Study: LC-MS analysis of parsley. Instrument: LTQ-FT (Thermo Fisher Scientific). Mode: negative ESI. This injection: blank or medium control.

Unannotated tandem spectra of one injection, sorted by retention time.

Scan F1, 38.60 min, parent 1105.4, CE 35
| m/z | rel. int. |
|---|---|
| 1086.2 | 100 |
| 1097.6 | 54 |

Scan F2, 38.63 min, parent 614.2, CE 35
| m/z | rel. int. |
|---|---|
| 518.2 | 100 |
| 549.6 | 47 |
| 567.8 | 46 |
| 578.5 | 43 |
| 600.0 | 35 |
| 571.0 | 34 |
| 590.9 | 32 |
| 597.0 | 32 |
| 595.5 | 25 |
| 426.1 | 19 |
| 607.8 | 10 |
| 466.7 | 9 |

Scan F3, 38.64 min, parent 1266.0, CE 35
| m/z | rel. int. |
|---|---|
| 1106.1 | 100 |
| 1201.9 | 33 |
| 1266.3 | 28 |

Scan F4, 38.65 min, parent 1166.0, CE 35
| m/z | rel. int. |
|---|---|
| 1006.0 | 100 |
| 1067.6 | 22 |
| 1165.8 | 21 |
| 1147.6 | 12 |
| 905.8 | 5 |

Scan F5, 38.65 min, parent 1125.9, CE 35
| m/z | rel. int. |
|---|---|
| 1104.0 | 100 |
| 1074.5 | 64 |
| 376.4 | 57 |
| 1107.8 | 19 |

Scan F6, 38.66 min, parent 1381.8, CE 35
| m/z | rel. int. |
|---|---|
| 1314.9 | 100 |

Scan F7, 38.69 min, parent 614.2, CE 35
| m/z | rel. int. |
|---|---|
| 582.0 | 100 |
| 551.8 | 79 |
| 567.5 | 72 |
| 578.2 | 57 |
| 578.9 | 53 |
| 550.0 | 49 |
| 356.1 | 41 |
| 568.6 | 38 |
| 526.1 | 36 |
| 596.0 | 30 |
| 521.9 | 27 |
| 468.2 | 24 |
| 614.0 | 16 |
| 597.8 | 14 |

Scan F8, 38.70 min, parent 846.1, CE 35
| m/z | rel. int. |
|---|---|
| 846.1 | 100 |
| 828.2 | 76 |
| 814.6 | 65 |
| 619.8 | 42 |
| 656.0 | 40 |
| 774.0 | 29 |
| 801.5 | 24 |
| 576.4 | 23 |
| 762.1 | 22 |
| 822.6 | 19 |
| 809.6 | 13 |
| 750.1 | 12 |
| 837.8 | 8 |

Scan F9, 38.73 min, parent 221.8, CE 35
| m/z | rel. int. |
|---|---|
| 203.8 | 100 |
| 201.8 | 28 |
| 221.9 | 8 |
| 176.1 | 7 |
| 201.1 | 5 |
| 177.9 | 5 |
| 177.0 | 4 |
| 190.2 | 4 |

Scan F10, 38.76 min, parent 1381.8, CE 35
| m/z | rel. int. |
|---|---|
| 1308.5 | 100 |

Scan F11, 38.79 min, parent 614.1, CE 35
| m/z | rel. int. |
|---|---|
| 596.0 | 100 |
| 436.4 | 56 |
| 568.0 | 54 |
| 569.8 | 48 |
| 583.8 | 39 |
| 540.6 | 29 |
| 597.1 | 28 |
| 468.7 | 26 |
| 543.2 | 24 |
| 247.1 | 23 |
| 572.3 | 13 |
| 552.9 | 12 |
| 585.8 | 11 |
| 506.2 | 10 |

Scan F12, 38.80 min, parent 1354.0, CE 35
| m/z | rel. int. |
|---|---|
| 1317.2 | 100 |
| 1268.7 | 53 |
| 1354.1 | 36 |

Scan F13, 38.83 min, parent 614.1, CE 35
| m/z | rel. int. |
|---|---|
| 568.0 | 100 |
| 546.0 | 60 |
| 595.8 | 54 |
| 537.4 | 42 |
| 416.5 | 35 |
| 450.4 | 28 |
| 569.8 | 21 |
| 613.9 | 12 |

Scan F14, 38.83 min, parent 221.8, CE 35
| m/z | rel. int. |
|---|---|
| 203.7 | 100 |
| 177.8 | 10 |
| 185.7 | 6 |
| 201.2 | 5 |
| 177.1 | 3 |
| 71.1 | 3 |

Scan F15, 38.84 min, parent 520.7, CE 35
| m/z | rel. int. |
|---|---|
| 474.8 | 100 |
| 484.7 | 94 |
| 449.0 | 72 |
| 502.6 | 68 |
| 479.9 | 52 |
| 520.8 | 52 |
| 345.1 | 46 |
| 474.2 | 34 |
| 459.0 | 30 |
| 477.1 | 23 |
| 151.2 | 23 |

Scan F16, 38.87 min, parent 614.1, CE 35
| m/z | rel. int. |
|---|---|
| 568.1 | 100 |
| 261.0 | 98 |
| 595.7 | 76 |
| 497.1 | 61 |
| 583.8 | 58 |
| 545.8 | 58 |
| 613.8 | 42 |
| 596.4 | 41 |
| 542.1 | 40 |
| 475.3 | 40 |
| 524.0 | 40 |
| 513.3 | 31 |
| 466.0 | 29 |
| 594.4 | 28 |

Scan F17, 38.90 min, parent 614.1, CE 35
| m/z | rel. int. |
|---|---|
| 484.0 | 100 |
| 567.7 | 50 |
| 605.5 | 42 |
| 595.1 | 33 |
| 569.8 | 22 |
| 586.2 | 21 |
| 389.1 | 20 |
| 570.8 | 20 |
| 595.9 | 15 |
| 552.4 | 14 |
| 573.3 | 13 |
| 568.5 | 13 |
| 600.0 | 10 |
| 535.0 | 9 |

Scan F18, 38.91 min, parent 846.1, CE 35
| m/z | rel. int. |
|---|---|
| 801.4 | 100 |
| 838.3 | 28 |
| 822.9 | 22 |
| 799.8 | 17 |
| 827.9 | 11 |
| 659.6 | 7 |
| 777.8 | 7 |
| 755.4 | 6 |
| 846.0 | 4 |

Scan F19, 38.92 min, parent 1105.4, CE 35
| m/z | rel. int. |
|---|---|
| 1070.3 | 100 |
| 1096.3 | 78 |
| 894.4 | 66 |
| 1087.3 | 59 |
| 1074.3 | 24 |
| 873.8 | 24 |
| 1008.7 | 14 |

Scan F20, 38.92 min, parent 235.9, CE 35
| m/z | rel. int. |
|---|---|
| 145.8 | 100 |
| 191.2 | 10 |
| 217.2 | 8 |
| 192.0 | 8 |
| 221.8 | 6 |
| 218.1 | 5 |
| 190.0 | 3 |

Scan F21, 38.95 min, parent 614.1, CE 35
| m/z | rel. int. |
|---|---|
| 596.3 | 100 |
| 605.9 | 23 |
| 590.9 | 22 |
| 568.2 | 21 |
| 592.1 | 15 |
| 524.1 | 14 |
| 600.1 | 12 |
| 236.9 | 10 |
| 510.8 | 9 |
| 501.9 | 7 |
| 518.0 | 6 |
| 576.4 | 6 |

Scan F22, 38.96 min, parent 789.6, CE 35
| m/z | rel. int. |
|---|---|
| 742.9 | 100 |
| 771.2 | 71 |
| 772.7 | 64 |
| 767.3 | 38 |
| 766.4 | 37 |
| 753.0 | 27 |
| 547.7 | 19 |
| 743.7 | 18 |
| 610.4 | 18 |
| 772.1 | 17 |
| 429.3 | 13 |

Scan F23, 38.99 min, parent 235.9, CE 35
| m/z | rel. int. |
|---|---|
| 145.9 | 100 |
| 191.8 | 18 |
| 217.1 | 9 |
| 218.1 | 9 |
| 221.1 | 5 |

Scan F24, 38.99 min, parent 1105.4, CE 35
| m/z | rel. int. |
|---|---|
| 1087.6 | 100 |
| 1065.7 | 71 |
| 1022.8 | 53 |
| 1085.8 | 49 |
| 1086.5 | 16 |

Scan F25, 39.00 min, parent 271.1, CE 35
| m/z | rel. int. |
|---|---|
| 225.2 | 100 |
| 253.0 | 32 |
| 235.1 | 3 |

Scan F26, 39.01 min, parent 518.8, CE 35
| m/z | rel. int. |
|---|---|
| 473.1 | 100 |
| 496.5 | 47 |
| 474.0 | 44 |
| 503.9 | 43 |
| 446.4 | 35 |
| 477.2 | 35 |
| 483.4 | 27 |
| 482.1 | 24 |
| 475.9 | 22 |
| 486.9 | 21 |
| 510.1 | 19 |
| 501.1 | 19 |
| 463.2 | 17 |
| 519.0 | 16 |

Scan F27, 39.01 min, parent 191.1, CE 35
| m/z | rel. int. |
|---|---|
| 173.0 | 100 |
| 146.9 | 28 |

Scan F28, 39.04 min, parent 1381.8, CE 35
| m/z | rel. int. |
|---|---|
| 1354.3 | 100 |
| 1366.7 | 61 |

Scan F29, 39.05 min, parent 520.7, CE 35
| m/z | rel. int. |
|---|---|
| 503.0 | 100 |
| 493.4 | 89 |
| 475.2 | 60 |
| 498.7 | 57 |
| 477.1 | 38 |
| 424.1 | 37 |
| 472.9 | 28 |
| 395.1 | 28 |
| 191.1 | 25 |
| 502.2 | 19 |
| 474.1 | 15 |
| 497.9 | 8 |
| 203.8 | 8 |
| 438.7 | 7 |

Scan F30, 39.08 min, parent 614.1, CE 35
| m/z | rel. int. |
|---|---|
| 567.9 | 100 |
| 595.9 | 86 |
| 604.8 | 79 |
| 606.3 | 34 |
| 598.3 | 33 |
| 591.3 | 32 |
| 525.5 | 29 |
| 546.2 | 28 |
| 589.0 | 16 |
| 593.9 | 13 |
| 545.1 | 12 |
| 550.8 | 12 |
| 596.9 | 11 |
| 515.1 | 11 |

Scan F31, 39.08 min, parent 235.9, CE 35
| m/z | rel. int. |
|---|---|
| 145.9 | 100 |
| 191.8 | 18 |
| 217.2 | 5 |
| 218.1 | 4 |

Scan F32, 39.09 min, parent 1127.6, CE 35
| m/z | rel. int. |
|---|---|
| 1114.7 | 100 |
| 1109.5 | 51 |

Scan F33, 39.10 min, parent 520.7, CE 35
| m/z | rel. int. |
|---|---|
| 511.7 | 100 |
| 477.0 | 100 |
| 429.9 | 89 |
| 503.5 | 75 |
| 475.1 | 74 |
| 507.0 | 62 |
| 502.4 | 57 |
| 448.3 | 50 |
| 423.0 | 29 |
| 332.1 | 28 |
| 243.6 | 22 |
| 397.6 | 18 |
| 372.1 | 17 |
| 492.0 | 9 |

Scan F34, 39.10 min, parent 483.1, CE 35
| m/z | rel. int. |
|---|---|
| 437.1 | 100 |
| 464.8 | 41 |
| 379.1 | 28 |
| 347.3 | 28 |
| 481.6 | 20 |
| 421.1 | 18 |
| 483.2 | 16 |
| 349.4 | 15 |
| 394.8 | 15 |
| 414.1 | 14 |
| 415.0 | 13 |
| 447.0 | 13 |
| 339.4 | 10 |
| 355.0 | 7 |

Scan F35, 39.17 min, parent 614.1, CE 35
| m/z | rel. int. |
|---|---|
| 595.8 | 100 |
| 545.8 | 29 |
| 599.2 | 26 |
| 569.8 | 23 |
| 532.7 | 18 |
| 568.9 | 11 |
| 552.1 | 8 |
| 548.9 | 7 |
| 573.6 | 7 |
| 588.6 | 7 |
| 596.7 | 6 |
| 604.5 | 4 |

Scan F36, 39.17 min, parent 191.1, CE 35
| m/z | rel. int. |
|---|---|
| 173.0 | 100 |
| 146.9 | 28 |

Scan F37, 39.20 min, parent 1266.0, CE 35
| m/z | rel. int. |
|---|---|
| 1005.9 | 100 |
| 1106.1 | 80 |
| 1265.8 | 30 |
| 1219.4 | 23 |

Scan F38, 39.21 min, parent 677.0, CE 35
| m/z | rel. int. |
|---|---|
| 658.6 | 100 |
| 653.6 | 27 |
| 631.2 | 19 |
| 562.3 | 16 |
| 640.4 | 16 |
| 650.7 | 14 |
| 659.3 | 9 |
| 355.5 | 8 |
| 648.8 | 8 |
| 633.0 | 8 |
| 660.1 | 3 |

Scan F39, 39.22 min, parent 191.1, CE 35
| m/z | rel. int. |
|---|---|
| 173.0 | 100 |
| 146.8 | 26 |

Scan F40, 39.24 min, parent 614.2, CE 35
| m/z | rel. int. |
|---|---|
| 595.4 | 100 |
| 580.8 | 65 |
| 605.4 | 45 |
| 604.1 | 31 |
| 569.2 | 29 |
| 576.5 | 26 |
| 590.3 | 23 |
| 550.0 | 23 |
| 593.8 | 18 |
| 570.9 | 14 |
| 523.8 | 10 |
| 515.8 | 10 |
| 486.3 | 7 |
| 489.0 | 6 |

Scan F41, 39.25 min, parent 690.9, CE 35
| m/z | rel. int. |
|---|---|
| 690.7 | 100 |
| 683.3 | 92 |
| 667.4 | 43 |
| 623.1 | 38 |
| 577.1 | 28 |
| 648.7 | 18 |
| 598.3 | 16 |
| 645.1 | 15 |
| 601.0 | 13 |

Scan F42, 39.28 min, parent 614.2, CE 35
| m/z | rel. int. |
|---|---|
| 567.6 | 100 |
| 596.4 | 76 |
| 528.1 | 23 |
| 557.0 | 22 |
| 578.0 | 22 |
| 540.6 | 20 |
| 580.5 | 17 |
| 597.3 | 17 |
| 515.3 | 16 |
| 523.7 | 15 |
| 529.8 | 15 |
| 605.2 | 14 |
| 570.7 | 12 |
| 569.4 | 9 |

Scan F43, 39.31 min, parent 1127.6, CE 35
| m/z | rel. int. |
|---|---|
| 1015.3 | 100 |
| 1127.4 | 33 |

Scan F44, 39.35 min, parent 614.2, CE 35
| m/z | rel. int. |
|---|---|
| 584.9 | 100 |
| 568.0 | 84 |
| 596.6 | 58 |
| 595.8 | 30 |
| 590.8 | 30 |
| 604.6 | 28 |
| 586.5 | 26 |
| 549.7 | 20 |
| 443.1 | 17 |
| 309.1 | 14 |
| 530.7 | 12 |
| 560.8 | 10 |
| 605.4 | 8 |
| 577.4 | 7 |

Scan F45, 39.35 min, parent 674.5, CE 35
| m/z | rel. int. |
|---|---|
| 627.8 | 100 |
| 656.5 | 69 |
| 616.5 | 28 |
| 548.6 | 17 |
| 621.0 | 17 |
| 665.1 | 13 |
| 619.9 | 13 |
| 565.9 | 11 |
| 629.0 | 11 |
| 605.7 | 8 |
| 659.8 | 4 |
| 657.2 | 4 |

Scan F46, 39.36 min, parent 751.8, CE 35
| m/z | rel. int. |
|---|---|
| 714.5 | 100 |
| 732.0 | 79 |
| 655.3 | 73 |
| 704.8 | 40 |
| 712.8 | 37 |
| 709.8 | 33 |
| 683.9 | 24 |
| 642.0 | 23 |
| 678.0 | 20 |

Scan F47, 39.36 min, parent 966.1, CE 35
| m/z | rel. int. |
|---|---|
| 806.0 | 100 |
| 956.7 | 45 |
| 943.5 | 41 |
| 883.0 | 29 |
| 836.2 | 21 |
| 933.5 | 13 |
| 919.9 | 9 |
| 949.7 | 8 |
| 947.6 | 4 |

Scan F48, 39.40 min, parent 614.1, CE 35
| m/z | rel. int. |
|---|---|
| 568.0 | 100 |
| 595.9 | 42 |
| 582.2 | 27 |
| 498.9 | 23 |
| 273.1 | 23 |
| 530.0 | 13 |
| 590.3 | 10 |
| 597.0 | 9 |
| 588.1 | 6 |
| 584.2 | 5 |
| 578.4 | 5 |

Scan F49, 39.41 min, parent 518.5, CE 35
| m/z | rel. int. |
|---|---|
| 471.9 | 100 |
| 456.9 | 68 |
| 500.2 | 59 |
| 450.1 | 41 |
| 473.8 | 39 |
| 443.7 | 27 |
| 472.8 | 22 |
| 372.3 | 22 |
| 403.7 | 19 |
| 421.1 | 16 |
| 393.9 | 15 |
| 251.0 | 14 |
| 353.8 | 13 |
| 501.4 | 13 |

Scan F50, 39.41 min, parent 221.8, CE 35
| m/z | rel. int. |
|---|---|
| 203.9 | 100 |
| 203.0 | 40 |
| 178.0 | 17 |
| 206.2 | 14 |
| 221.9 | 9 |
| 177.0 | 5 |
| 185.9 | 5 |
| 194.0 | 4 |
| 175.1 | 4 |

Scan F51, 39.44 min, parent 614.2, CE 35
| m/z | rel. int. |
|---|---|
| 585.1 | 100 |
| 596.7 | 70 |
| 570.3 | 52 |
| 603.6 | 45 |
| 567.8 | 32 |
| 511.7 | 27 |
| 506.1 | 26 |
| 358.4 | 22 |
| 412.4 | 20 |
| 567.1 | 20 |
| 481.5 | 17 |
| 530.2 | 17 |
| 522.1 | 17 |
| 240.4 | 13 |

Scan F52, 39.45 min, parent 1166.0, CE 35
| m/z | rel. int. |
|---|---|
| 1006.1 | 100 |
| 905.9 | 60 |

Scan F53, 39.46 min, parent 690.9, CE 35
| m/z | rel. int. |
|---|---|
| 672.9 | 100 |
| 579.0 | 57 |
| 530.8 | 51 |
| 628.3 | 43 |
| 292.3 | 36 |
| 627.1 | 35 |
| 662.8 | 33 |
| 489.3 | 21 |
| 644.4 | 15 |
| 647.1 | 11 |
| 691.0 | 10 |
| 589.9 | 7 |

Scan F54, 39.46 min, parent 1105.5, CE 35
| m/z | rel. int. |
|---|---|
| 1105.6 | 100 |
| 1087.6 | 76 |
| 1086.3 | 76 |
| 894.3 | 70 |

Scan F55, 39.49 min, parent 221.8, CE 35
| m/z | rel. int. |
|---|---|
| 203.7 | 100 |
| 178.0 | 17 |
| 193.1 | 8 |
| 205.9 | 4 |

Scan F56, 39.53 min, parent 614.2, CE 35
| m/z | rel. int. |
|---|---|
| 596.0 | 100 |
| 613.9 | 46 |
| 591.7 | 45 |
| 541.8 | 45 |
| 522.7 | 17 |
| 459.9 | 15 |
| 568.3 | 15 |
| 520.1 | 11 |
| 549.7 | 9 |
| 578.1 | 4 |

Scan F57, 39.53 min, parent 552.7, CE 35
| m/z | rel. int. |
|---|---|
| 534.3 | 100 |
| 535.1 | 19 |
| 506.1 | 16 |
| 506.9 | 15 |
| 485.3 | 14 |
| 437.0 | 12 |
| 457.3 | 8 |
| 468.8 | 8 |
| 549.0 | 7 |
| 533.1 | 6 |
| 519.0 | 6 |
| 516.5 | 4 |
| 477.0 | 4 |
| 440.0 | 3 |

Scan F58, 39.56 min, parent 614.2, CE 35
| m/z | rel. int. |
|---|---|
| 604.7 | 100 |
| 597.0 | 45 |
| 595.9 | 36 |
| 478.0 | 18 |
| 526.6 | 18 |
| 605.3 | 17 |
| 583.4 | 12 |
| 554.9 | 5 |
| 545.9 | 4 |

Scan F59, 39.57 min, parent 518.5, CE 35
| m/z | rel. int. |
|---|---|
| 500.2 | 100 |
| 499.1 | 18 |
| 495.5 | 17 |
| 509.9 | 14 |
| 490.9 | 14 |
| 472.2 | 12 |
| 472.9 | 10 |
| 474.0 | 9 |
| 404.2 | 8 |
| 455.8 | 8 |
| 482.1 | 6 |
| 505.5 | 5 |
| 508.7 | 5 |
| 381.2 | 4 |

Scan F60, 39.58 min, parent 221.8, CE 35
| m/z | rel. int. |
|---|---|
| 203.9 | 100 |
| 203.2 | 12 |
| 205.8 | 8 |
| 177.2 | 6 |
| 194.2 | 5 |
| 221.9 | 5 |
| 200.9 | 3 |

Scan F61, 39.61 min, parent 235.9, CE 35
| m/z | rel. int. |
|---|---|
| 145.8 | 100 |
| 191.8 | 21 |
| 174.0 | 7 |
| 191.1 | 7 |
| 189.9 | 6 |
| 207.1 | 4 |
| 218.2 | 3 |

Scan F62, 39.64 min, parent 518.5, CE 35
| m/z | rel. int. |
|---|---|
| 448.0 | 100 |
| 423.3 | 84 |
| 501.8 | 62 |
| 473.9 | 45 |
| 388.3 | 40 |
| 501.0 | 28 |
| 426.0 | 28 |
| 499.8 | 27 |
| 451.0 | 26 |
| 432.4 | 25 |
| 496.1 | 21 |
| 450.0 | 21 |
| 472.0 | 20 |
| 455.7 | 20 |

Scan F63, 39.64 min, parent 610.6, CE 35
| m/z | rel. int. |
|---|---|
| 581.2 | 100 |
| 572.8 | 88 |
| 304.2 | 43 |
| 390.2 | 41 |
| 589.9 | 39 |
| 592.0 | 36 |
| 494.0 | 34 |
| 566.1 | 31 |
| 611.0 | 29 |
| 564.8 | 22 |
| 563.7 | 18 |
| 541.8 | 16 |
| 441.1 | 15 |
| 301.0 | 12 |

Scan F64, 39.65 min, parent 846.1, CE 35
| m/z | rel. int. |
|---|---|
| 827.6 | 100 |
| 744.9 | 45 |
| 782.0 | 25 |
| 828.9 | 24 |
| 799.9 | 6 |

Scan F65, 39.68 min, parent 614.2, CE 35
| m/z | rel. int. |
|---|---|
| 504.6 | 100 |
| 593.0 | 77 |
| 605.6 | 77 |
| 569.3 | 64 |
| 597.2 | 50 |
| 589.9 | 45 |
| 578.2 | 30 |
| 550.4 | 19 |
| 568.1 | 16 |
| 357.4 | 15 |
| 579.1 | 11 |
| 595.8 | 11 |
| 535.1 | 10 |

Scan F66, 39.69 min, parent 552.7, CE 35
| m/z | rel. int. |
|---|---|
| 529.6 | 100 |
| 468.9 | 82 |
| 534.1 | 78 |
| 490.9 | 72 |
| 524.6 | 67 |
| 534.8 | 63 |
| 448.4 | 40 |
| 545.8 | 37 |
| 512.9 | 35 |
| 535.4 | 32 |
| 449.5 | 30 |
| 425.4 | 22 |
| 509.7 | 22 |
| 536.9 | 18 |

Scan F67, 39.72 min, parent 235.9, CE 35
| m/z | rel. int. |
|---|---|
| 145.9 | 100 |
| 191.5 | 26 |

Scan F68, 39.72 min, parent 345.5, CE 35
| m/z | rel. int. |
|---|---|
| 301.0 | 100 |
| 299.0 | 96 |
| 328.0 | 71 |
| 295.1 | 70 |
| 336.6 | 51 |
| 281.1 | 45 |
| 324.7 | 45 |
| 300.2 | 45 |
| 209.9 | 45 |
| 271.0 | 39 |
| 326.6 | 35 |
| 212.1 | 29 |
| 302.2 | 29 |
| 174.0 | 27 |

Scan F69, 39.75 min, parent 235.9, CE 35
| m/z | rel. int. |
|---|---|
| 145.9 | 100 |
| 191.6 | 21 |
| 217.2 | 7 |
| 218.1 | 6 |
| 148.0 | 4 |

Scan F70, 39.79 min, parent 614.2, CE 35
| m/z | rel. int. |
|---|---|
| 567.8 | 100 |
| 580.5 | 51 |
| 571.1 | 41 |
| 595.5 | 40 |
| 549.7 | 39 |
| 517.9 | 39 |
| 596.2 | 37 |
| 308.2 | 35 |
| 455.9 | 31 |
| 584.3 | 29 |
| 508.5 | 21 |
| 591.4 | 13 |
| 545.9 | 12 |

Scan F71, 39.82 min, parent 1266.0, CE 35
| m/z | rel. int. |
|---|---|
| 1226.8 | 100 |
| 1105.9 | 96 |
| 1248.2 | 66 |
| 1251.6 | 16 |
| 1193.1 | 16 |
| 1256.3 | 13 |
| 1006.0 | 10 |

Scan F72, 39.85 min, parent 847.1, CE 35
| m/z | rel. int. |
|---|---|
| 793.1 | 100 |
| 833.0 | 90 |
| 404.2 | 85 |
| 497.0 | 50 |
| 746.0 | 23 |
| 762.1 | 21 |

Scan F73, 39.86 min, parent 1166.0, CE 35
| m/z | rel. int. |
|---|---|
| 1159.0 | 100 |
| 1112.5 | 93 |
| 1006.2 | 63 |

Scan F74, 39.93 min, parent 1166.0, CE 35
| m/z | rel. int. |
|---|---|
| 1006.0 | 100 |
| 1119.6 | 17 |
| 1123.6 | 13 |
| 609.4 | 5 |
| 905.7 | 3 |

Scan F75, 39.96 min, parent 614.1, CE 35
| m/z | rel. int. |
|---|---|
| 567.8 | 100 |
| 556.0 | 92 |
| 568.7 | 48 |
| 599.9 | 46 |
| 584.9 | 42 |
| 595.9 | 40 |
| 524.0 | 37 |
| 604.3 | 34 |
| 557.0 | 34 |
| 544.7 | 30 |
| 613.7 | 25 |
| 465.1 | 22 |
| 594.9 | 19 |
| 540.0 | 19 |

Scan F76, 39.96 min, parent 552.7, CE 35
| m/z | rel. int. |
|---|---|
| 507.0 | 100 |
| 494.1 | 57 |
| 405.9 | 47 |
| 461.0 | 46 |
| 506.1 | 37 |
| 522.3 | 34 |
| 536.0 | 31 |
| 536.9 | 30 |
| 245.4 | 23 |
| 464.3 | 18 |
| 513.5 | 16 |
| 509.1 | 10 |
| 534.3 | 9 |

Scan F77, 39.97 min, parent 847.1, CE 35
| m/z | rel. int. |
|---|---|
| 837.1 | 100 |
| 755.1 | 23 |
| 835.5 | 9 |
| 828.4 | 6 |

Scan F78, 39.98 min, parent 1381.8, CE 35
| m/z | rel. int. |
|---|---|
| 1172.3 | 100 |

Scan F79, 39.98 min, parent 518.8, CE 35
| m/z | rel. int. |
|---|---|
| 473.3 | 100 |
| 475.3 | 41 |
| 456.1 | 35 |
| 501.0 | 34 |
| 438.8 | 32 |
| 455.2 | 22 |
| 471.9 | 21 |
| 360.1 | 15 |
| 429.0 | 14 |
| 446.9 | 13 |
| 482.1 | 13 |
| 459.8 | 12 |
| 450.9 | 10 |
| 518.7 | 10 |

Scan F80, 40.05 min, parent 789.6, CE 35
| m/z | rel. int. |
|---|---|
| 789.6 | 100 |
| 771.4 | 77 |
| 745.6 | 19 |
| 778.9 | 9 |
| 707.4 | 7 |

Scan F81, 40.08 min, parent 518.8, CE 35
| m/z | rel. int. |
|---|---|
| 518.7 | 100 |
| 501.0 | 59 |
| 263.1 | 51 |
| 473.3 | 39 |
| 442.8 | 38 |
| 454.1 | 23 |
| 395.2 | 21 |
| 476.1 | 20 |
| 447.0 | 19 |
| 474.2 | 18 |
| 281.4 | 18 |
| 481.8 | 17 |
| 451.1 | 15 |
| 491.5 | 13 |

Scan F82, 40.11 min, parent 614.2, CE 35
| m/z | rel. int. |
|---|---|
| 356.2 | 100 |
| 596.8 | 86 |
| 606.7 | 71 |
| 567.8 | 65 |
| 305.3 | 60 |
| 547.4 | 55 |
| 596.2 | 53 |
| 568.6 | 42 |
| 560.2 | 35 |
| 577.1 | 32 |
| 594.9 | 32 |
| 571.1 | 30 |
| 477.8 | 29 |
| 604.5 | 24 |

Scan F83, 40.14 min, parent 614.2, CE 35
| m/z | rel. int. |
|---|---|
| 614.1 | 100 |
| 570.8 | 81 |
| 580.3 | 79 |
| 596.1 | 78 |
| 560.9 | 63 |
| 494.9 | 58 |
| 590.6 | 55 |
| 604.8 | 46 |
| 499.6 | 46 |
| 562.8 | 39 |
| 586.9 | 37 |
| 568.3 | 30 |
| 525.8 | 28 |
| 270.4 | 27 |

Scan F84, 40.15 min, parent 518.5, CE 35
| m/z | rel. int. |
|---|---|
| 490.7 | 100 |
| 471.9 | 51 |
| 475.1 | 35 |
| 501.1 | 35 |
| 239.0 | 25 |
| 433.8 | 24 |
| 423.1 | 23 |
| 444.4 | 22 |
| 481.4 | 22 |
| 442.0 | 22 |
| 451.1 | 20 |
| 401.1 | 14 |
| 370.0 | 14 |
| 386.3 | 11 |

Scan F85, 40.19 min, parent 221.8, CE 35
| m/z | rel. int. |
|---|---|
| 203.8 | 100 |
| 203.1 | 48 |
| 207.0 | 32 |
| 147.8 | 10 |
| 178.2 | 9 |
| 194.1 | 8 |
| 185.9 | 6 |
| 177.2 | 3 |
| 162.9 | 3 |

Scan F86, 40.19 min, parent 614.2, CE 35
| m/z | rel. int. |
|---|---|
| 544.6 | 100 |
| 567.8 | 87 |
| 569.7 | 62 |
| 595.9 | 57 |
| 591.7 | 53 |
| 593.6 | 47 |
| 605.3 | 36 |
| 588.3 | 35 |
| 567.1 | 32 |
| 273.4 | 21 |
| 550.9 | 17 |
| 606.4 | 13 |
| 523.8 | 11 |
| 494.6 | 10 |

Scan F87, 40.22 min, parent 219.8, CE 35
| m/z | rel. int. |
|---|---|
| 201.1 | 100 |
| 202.0 | 48 |
| 203.0 | 6 |
| 175.1 | 5 |
| 204.8 | 5 |
| 176.0 | 4 |

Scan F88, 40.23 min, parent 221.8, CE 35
| m/z | rel. int. |
|---|---|
| 203.7 | 100 |
| 221.9 | 24 |
| 206.3 | 14 |
| 176.0 | 12 |
| 185.9 | 10 |
| 204.5 | 5 |
| 192.0 | 5 |
| 184.0 | 3 |

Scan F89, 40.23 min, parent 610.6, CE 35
| m/z | rel. int. |
|---|---|
| 564.0 | 100 |
| 566.6 | 96 |
| 592.1 | 79 |
| 525.5 | 76 |
| 468.6 | 74 |
| 301.2 | 70 |
| 565.1 | 57 |
| 548.3 | 37 |
| 565.9 | 36 |
| 581.9 | 25 |
| 582.7 | 24 |
| 511.4 | 20 |
| 567.7 | 15 |
| 592.7 | 15 |

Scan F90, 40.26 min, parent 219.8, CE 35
| m/z | rel. int. |
|---|---|
| 201.2 | 100 |
| 202.0 | 43 |
| 220.0 | 7 |
| 203.2 | 3 |

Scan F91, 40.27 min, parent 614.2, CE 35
| m/z | rel. int. |
|---|---|
| 567.7 | 100 |
| 614.1 | 95 |
| 554.7 | 88 |
| 597.0 | 87 |
| 569.3 | 82 |
| 594.8 | 82 |
| 605.4 | 62 |
| 571.2 | 56 |
| 587.2 | 47 |
| 595.8 | 42 |
| 523.7 | 35 |
| 573.4 | 34 |
| 570.5 | 19 |
